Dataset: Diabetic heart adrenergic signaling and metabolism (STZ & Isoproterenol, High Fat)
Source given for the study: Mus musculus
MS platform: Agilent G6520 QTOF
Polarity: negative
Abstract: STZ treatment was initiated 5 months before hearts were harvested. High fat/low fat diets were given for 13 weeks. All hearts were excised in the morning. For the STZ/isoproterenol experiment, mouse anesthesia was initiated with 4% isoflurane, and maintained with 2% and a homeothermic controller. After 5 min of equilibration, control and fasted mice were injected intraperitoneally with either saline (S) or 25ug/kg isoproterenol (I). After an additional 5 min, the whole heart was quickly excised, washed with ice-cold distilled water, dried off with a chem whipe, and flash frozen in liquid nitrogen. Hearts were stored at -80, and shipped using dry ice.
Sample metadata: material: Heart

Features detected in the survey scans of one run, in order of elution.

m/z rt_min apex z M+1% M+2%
563.292 1.98 8.5e2 - - -
310.312 1.98 8.3e2 - - -
699.329 1.98 8.1e2 1 58 -
270.209 1.98 7.8e2 - - -
747.348 1.98 7.3e2 - - -
346.283 1.98 7.2e2 - - -
353.326 1.98 6.3e2 - - -
579.287 1.99 1.1e3 - - -
479.184 1.99 1.1e3 - - -
477.238 1.99 9.8e2 - - -
509.243 1.99 9.4e2 - - -
611.306 1.99 9.1e2 - - -
571.267 1.99 8.2e2 - - -
687.324 1.99 8.0e2 - - -
769.380 1.99 6.8e2 - - -
739.354 1.99 6.2e2 - - -
587.310 2.01 1.2e3 - - -
155.071 2.01 1.2e3 - - -
715.334 2.01 9.0e2 - - -
705.993 2.01 8.6e2 - - -
116.072 2.01 8.1e2 - - -
475.250 2.01 7.6e2 - - -
368.324 2.01 7.4e2 - - -
225.017 2.01 7.3e2 - - -
533.269 2.01 7.1e2 - - -
653.327 2.01 6.9e2 - - -
627.300 2.01 6.7e2 - - -
373.187 2.03 1.2e3 - - -
693.973 2.03 1.0e3 - - -
429.195 2.03 9.8e2 - - -
639.311 2.03 9.8e2 - - -
525.254 2.03 9.1e2 - - -
591.298 2.03 7.0e2 - - -
679.355 2.03 6.4e2 - - -
375.190 2.03 6.4e2 - - -
474.237 2.03 5.7e2 - - -
90.987 2.04 8.7e2 - - -
169.088 2.04 7.4e2 - - -
731.329 2.04 7.4e2 - - -
227.198 2.06 8.0e2 - - -
